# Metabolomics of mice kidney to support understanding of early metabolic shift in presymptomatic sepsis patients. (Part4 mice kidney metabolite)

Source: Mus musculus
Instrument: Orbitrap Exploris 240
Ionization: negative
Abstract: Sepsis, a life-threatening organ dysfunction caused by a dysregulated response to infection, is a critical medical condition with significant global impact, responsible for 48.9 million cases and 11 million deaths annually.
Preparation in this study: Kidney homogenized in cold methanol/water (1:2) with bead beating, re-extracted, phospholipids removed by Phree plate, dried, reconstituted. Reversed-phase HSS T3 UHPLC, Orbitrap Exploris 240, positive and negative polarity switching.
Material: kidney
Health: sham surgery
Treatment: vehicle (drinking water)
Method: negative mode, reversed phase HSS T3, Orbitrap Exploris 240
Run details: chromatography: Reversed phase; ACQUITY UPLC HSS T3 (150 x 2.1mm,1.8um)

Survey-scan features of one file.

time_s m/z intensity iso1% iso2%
389 314.209 4.9e4 - -
389 388.094 2.7e5 - -
389 378.065 2.0e5 - -
389 368.036 1.1e5 - -
389 586.270 9.9e4 - -
389 890.978 6.9e4 - -
389 508.255 6.3e4 - -
390 332.165 5.9e4 - -
390 269.975 4.8e4 - -
391 470.310 2.9e5 22 -
391 506.287 2.7e5 - -
391 584.303 1.9e5 - -
391 406.050 1.5e5 - -
391 396.021 1.2e5 - -
391 533.306 1.0e5 - -
391 625.824 8.7e4 - -
391 620.279 8.6e4 - -
391 271.166 6.8e4 - -
391 508.284 6.8e4 - -
391 644.306 6.8e4 - -
391 385.993 6.1e4 - -
391 784.364 5.9e4 - -
391 133.907 5.7e4 - -
391 339.154 4.0e4 - -
391 499.239 1.1e5 18 -
391 151.040 1.1e5 - -
391 421.040 6.1e4 - -
391 421.223 5.3e4 - -
391 257.049 5.1e4 - -
391 362.057 4.6e4 - -
391 318.110 4.0e4 - -
392 388.005 2.6e5 28 66
392 663.322 1.5e5 65 -
392 377.133 1.3e5 - -
392 363.065 1.0e5 - -
392 331.128 9.0e4 - -
392 801.391 9.0e4 - -
392 365.065 6.0e4 - -
392 399.115 5.1e4 - -
392 476.050 5.1e4 - -
393 785.898 3.2e5 83 -
393 188.093 2.2e5 - -
393 599.274 1.0e5 - -
393 598.234 8.1e4 - -
393 358.198 7.6e4 - -
393 137.024 6.2e4 - -
393 634.811 1.7e5 65 -
393 385.246 7.4e4 - -
393 308.864 4.5e4 - -
393 145.051 3.9e4 - -
394 784.818 2.6e5 85 -
394 343.199 1.0e5 - -
394 600.288 4.4e4 - -
395 444.197 3.3e5 - -
395 302.151 3.1e5 - -
395 432.193 7.5e4 - -
395 327.135 3.1e5 - -
395 316.188 2.0e5 - -
395 372.099 5.9e4 - -
395 850.952 4.5e4 - -
396 586.268 2.8e5 31 -
396 368.036 2.8e5 33 65
396 357.164 2.5e5 - -
396 576.239 2.1e5 29 -
396 343.096 1.9e5 - -
396 311.159 1.7e5 - -
396 333.068 1.3e5 - -
396 345.097 1.1e5 - -
396 342.088 9.0e4 - -
396 379.146 8.3e4 - -
396 386.099 8.1e4 - -
396 401.071 7.6e4 - -
396 411.084 6.9e4 - -
396 456.081 6.3e4 - -
396 384.099 6.0e4 - -
396 332.060 5.2e4 - -
396 376.070 5.0e4 - -
396 391.043 4.9e4 - -
396 359.140 4.8e4 - -
396 392.050 4.2e4 - -
397 588.398 3.0e5 - -
397 300.193 2.9e5 - -
397 286.177 2.8e5 - -
397 413.204 2.4e5 - -
397 390.225 1.8e5 - -
397 547.768 1.6e5 51 -
397 743.359 1.3e5 40 -
397 344.219 1.1e5 - -
397 456.294 9.8e4 - -
397 846.752 8.9e4 163 -
397 937.794 8.5e4 - -
397 414.186 7.9e4 - -
397 954.000 7.1e4 - -
397 710.855 7.0e4 - -
397 445.231 6.9e4 - -
397 423.144 4.5e4 - -
397 334.177 3.9e4 - -
397 725.316 9.6e4 106 -
397 792.907 9.2e4 103 -
397 400.170 7.3e4 - -
397 485.259 7.1e4 - -
397 501.218 6.5e4 - -
397 387.225 5.1e4 - -
397 692.305 4.8e4 - -
397 824.489 4.8e4 - -
398 485.223 1.6e5 - -
398 582.787 1.0e5 - -
398 407.205 9.1e4 - -
398 333.113 8.8e4 - -
398 851.423 8.7e4 114 -
398 192.067 8.0e4 - -
398 417.235 5.5e4 - -
398 203.092 5.1e4 - -
399 489.124 2.6e5 - -
399 949.397 2.4e5 110 -
399 259.130 2.2e5 - -
399 827.394 1.9e5 66 -
399 411.108 1.6e5 - -
399 375.131 1.5e5 - -
399 357.214 8.0e4 - -
399 648.816 7.7e4 - -
399 434.226 5.6e4 - -
399 371.230 5.5e4 - -
399 344.165 5.2e4 - -
399 916.453 4.1e4 104 -
399 316.188 1.8e5 - -
399 421.137 1.8e5 - -
399 255.089 6.1e4 - -
400 494.224 2.5e5 - -
400 357.178 1.8e5 - -
400 279.084 1.3e5 - -
400 380.230 1.3e5 - -
400 545.277 1.1e5 - -
400 416.207 1.0e5 - -
400 514.325 8.9e4 - -
400 241.119 8.6e4 - -
400 430.181 8.2e4 - -
400 159.066 7.4e4 - -
400 428.201 6.1e4 - -
400 314.209 4.9e4 - -
401 373.188 1.6e5 - -
401 392.183 5.0e4 - -
401 343.096 3.1e5 - -
401 311.159 2.9e5 - -
401 342.088 1.5e5 - -
401 345.096 1.5e5 - -
401 379.146 1.4e5 - -
401 386.098 1.4e5 - -
401 401.071 1.2e5 - -
401 456.081 1.2e5 - -
401 359.140 1.1e5 - -
401 344.182 1.0e5 - -
401 411.083 9.5e4 - -
401 391.042 9.4e4 - -
401 279.148 9.3e4 - -
401 376.070 9.2e4 - -
401 384.099 8.6e4 - -
401 883.935 6.4e4 - -
401 479.071 4.6e4 - -
402 261.124 1.8e5 - -
402 487.109 1.4e5 18 -
402 333.068 1.2e5 - -
402 409.092 1.1e5 - -
402 627.295 9.9e4 - -
402 373.115 8.7e4 - -
402 358.198 8.6e4 - -
402 436.111 8.5e4 - -
402 283.084 7.9e4 - -
402 419.121 5.6e4 - -
402 364.188 5.1e4 - -
402 572.255 4.5e4 - -
402 287.179 4.2e4 - -
402 446.052 3.8e4 - -
403 366.180 1.0e5 - -
403 458.262 8.2e4 - -
403 273.146 3.0e5 - -
404 102.934 4.7e4 - -
404 405.251 4.4e4 - -
405 316.167 2.4e5 - -
405 350.172 1.0e5 - -
405 428.201 1.3e5 - -
405 314.209 1.0e5 - -
405 452.238 9.8e4 - -
405 243.135 9.8e4 - -
405 334.177 9.3e4 - -
405 360.214 8.7e4 - -
405 350.185 8.7e4 - -
405 207.012 7.8e4 - -
405 374.222 7.4e4 - -
405 384.251 4.4e4 - -
405 270.971 4.0e4 - -
406 401.240 9.1e4 - -
406 492.197 6.5e4 - -
407 412.049 2.9e5 - -
407 756.361 2.4e5 74 -
407 675.364 2.2e5 64 -
407 360.193 1.5e5 - -
407 391.149 1.2e5 - -
407 604.299 9.2e4 77 -
407 414.046 8.8e4 - -
407 515.234 7.9e4 - -
407 168.989 7.7e4 - -
407 404.017 7.4e4 - -
407 345.143 6.6e4 - -
407 399.261 5.4e4 - -
407 437.218 4.8e4 - -
407 415.220 4.7e4 - -
407 533.223 1.3e5 - -
407 974.819 1.1e5 - -
407 835.469 9.6e4 - -
407 159.066 7.6e4 - -
407 344.183 6.0e4 - -
407 458.176 5.8e4 - -
407 115.076 4.6e4 - -
407 455.206 4.2e4 - -
408 513.254 2.0e5 26 -
408 762.395 9.3e4 78 -
408 506.212 5.7e4 - -
408 279.906 4.3e4 - -
409 364.201 1.3e5 - -
409 513.200 1.1e5 - -
409 435.239 7.8e4 - -
409 392.219 7.4e4 - -
409 391.220 7.3e4 - -
409 133.907 4.9e4 - -
409 670.342 1.1e5 - -
409 461.089 8.8e4 - -
409 465.185 7.3e4 - -
409 430.160 6.0e4 - -
409 271.065 5.7e4 - -
409 485.223 4.3e4 - -
409 837.458 4.0e4 - -
411 314.209 2.7e5 - -
411 903.496 2.2e5 93 -
411 428.201 9.5e4 - -
411 377.041 8.5e4 - -
411 331.036 7.8e4 - -
411 236.979 7.4e4 - -
411 330.204 6.9e4 - -
411 926.498 6.3e4 91 -
411 367.013 4.4e4 - -
411 463.199 4.4e4 49 -
411 406.083 4.1e4 - -
411 412.049 3.1e5 20 -
411 300.193 1.8e5 - -
411 204.070 1.3e5 - -
411 555.319 1.3e5 - -
411 391.149 1.2e5 - -
411 402.021 1.2e5 - -
411 890.443 1.0e5 58 -
411 499.239 9.7e4 - -
411 230.140 8.6e4 - -
411 529.250 8.5e4 25 -
411 472.268 8.2e4 - -
411 821.917 7.6e4 - -
411 152.978 6.6e4 - -
411 414.185 6.6e4 - -
411 646.348 5.8e4 - -
411 515.233 5.6e4 - -
411 385.246 4.6e4 - -
411 247.119 4.5e4 - -
411 421.223 4.0e4 - -
411 472.228 3.9e4 - -
412 415.256 1.2e5 - -
412 674.373 1.0e5 - -
412 345.143 9.3e4 - -
412 357.948 7.5e4 - -
412 401.241 6.4e4 - -
412 451.233 4.6e4 - -
413 584.292 2.9e5 - -
413 506.275 1.5e5 - -
413 533.295 1.2e5 - -
413 470.299 7.5e4 - -
413 516.304 7.0e4 - -
413 377.080 6.7e4 - -
413 413.130 5.6e4 - -
413 303.102 4.8e4 - -
413 340.224 4.3e4 - -
413 584.235 7.1e4 - -
413 131.071 6.1e4 - -
413 663.315 4.9e4 41 -
413 682.362 4.9e4 - -
413 514.325 4.5e4 - -
414 703.869 3.2e5 67 -
414 357.214 1.2e5 - -
414 501.197 9.4e4 - -
414 371.230 7.2e4 - -
415 289.141 2.4e5 12 -
415 357.128 2.2e5 - -
415 243.135 1.3e5 - -
415 330.204 1.1e5 - -
415 856.935 9.2e4 97 -
415 198.114 7.8e4 - -
415 405.214 6.2e4 - -
415 279.112 5.4e4 - -
415 562.268 5.2e4 - -
415 102.934 4.2e4 - -
415 311.140 2.3e5 18 -
415 556.274 1.9e5 54 -
415 650.814 1.7e5 53 -
415 617.315 1.5e5 32 -
415 642.333 1.3e5 - -
415 564.317 9.8e4 - -
416 174.056 1.6e5 - -
416 740.347 5.2e4 - -
416 372.214 4.2e4 - -
417 762.383 3.1e5 57 13
417 348.193 1.8e5 28 -
417 274.166 1.2e5 - -
417 358.198 9.8e4 - -
417 957.028 8.6e4 - -
417 462.186 6.3e4 - -
417 660.842 2.6e5 68 -
417 384.175 1.9e5 - -
417 683.845 1.5e5 92 -
417 839.421 1.0e5 70 -
417 333.178 8.3e4 - -
417 306.159 7.0e4 - -
417 316.187 5.2e4 - -
418 429.235 8.0e4 - -
418 616.310 7.3e4 - -
418 653.801 6.1e4 32 -
418 506.212 5.7e4 - -
418 712.850 4.3e4 - -
419 459.283 2.8e5 - -
419 476.273 2.7e5 23 -
419 413.277 2.4e5 19 -
419 245.096 2.3e5 - -
419 378.203 1.6e5 - -
419 514.325 6.3e4 - -
419 487.306 5.9e4 - -
419 492.196 5.3e4 - -
419 364.188 5.3e4 - -
419 362.208 5.2e4 - -
419 565.322 4.9e4 - -
419 563.234 4.4e4 - -
419 243.026 4.1e4 - -
419 236.093 2.5e5 - -
419 280.952 1.1e5 - -
419 472.260 9.1e4 - -
419 344.219 7.7e4 - -
419 458.212 4.4e4 - -
420 684.358 2.8e5 42 -
420 199.043 9.0e4 - -
420 127.077 8.8e4 - -
420 318.192 7.9e4 - -
420 752.336 7.5e4 76 -
420 334.177 7.1e4 - -
420 560.201 6.8e4 - -
420 482.184 6.6e4 - -
420 774.422 5.4e4 - -
420 444.197 4.2e4 - -
421 378.217 1.7e5 - -
421 405.235 1.3e5 36 -
421 180.989 1.2e5 - -
421 889.467 8.4e4 - -
421 196.025 6.9e4 - -
421 380.213 6.4e4 - -
421 401.221 5.6e4 - -
421 163.040 4.5e4 - -
421 244.985 2.1e5 - -
421 503.179 1.4e5 - -
421 318.004 5.9e4 - -
421 529.249 5.8e4 - -
421 452.182 5.7e4 - -
422 443.288 1.5e5 26 -
422 557.281 7.7e4 - -
422 519.207 7.4e4 - -
422 389.187 6.7e4 - -
422 137.024 4.0e4 - -
423 303.102 8.5e4 - -
423 374.211 7.2e4 - -
423 133.907 5.0e4 - -
424 557.330 1.7e5 - -
424 822.404 1.4e5 42 -
424 890.392 1.2e5 - -
424 812.375 1.0e5 - -
424 839.395 7.8e4 - -
424 157.087 7.0e4 - -
424 334.036 5.9e4 - -
424 376.224 5.7e4 - -
424 835.381 3.9e4 - -
425 182.989 8.4e4 - -
425 497.335 7.0e4 - -
425 217.108 6.2e4 - -
425 344.219 5.7e4 - -
425 285.080 5.7e4 - -
425 487.306 4.9e4 - -
425 901.415 4.6e4 105 -
425 565.322 4.3e4 - -
425 441.308 1.4e5 - -
425 755.394 9.0e4 - -
425 514.325 8.0e4 - -
425 405.214 3.8e4 - -
426 230.986 1.0e5 - -
426 255.087 7.7e4 - -
426 470.299 5.4e4 - -
427 227.093 2.8e5 - -
427 261.134 2.5e5 - -
427 378.203 7.0e4 - -
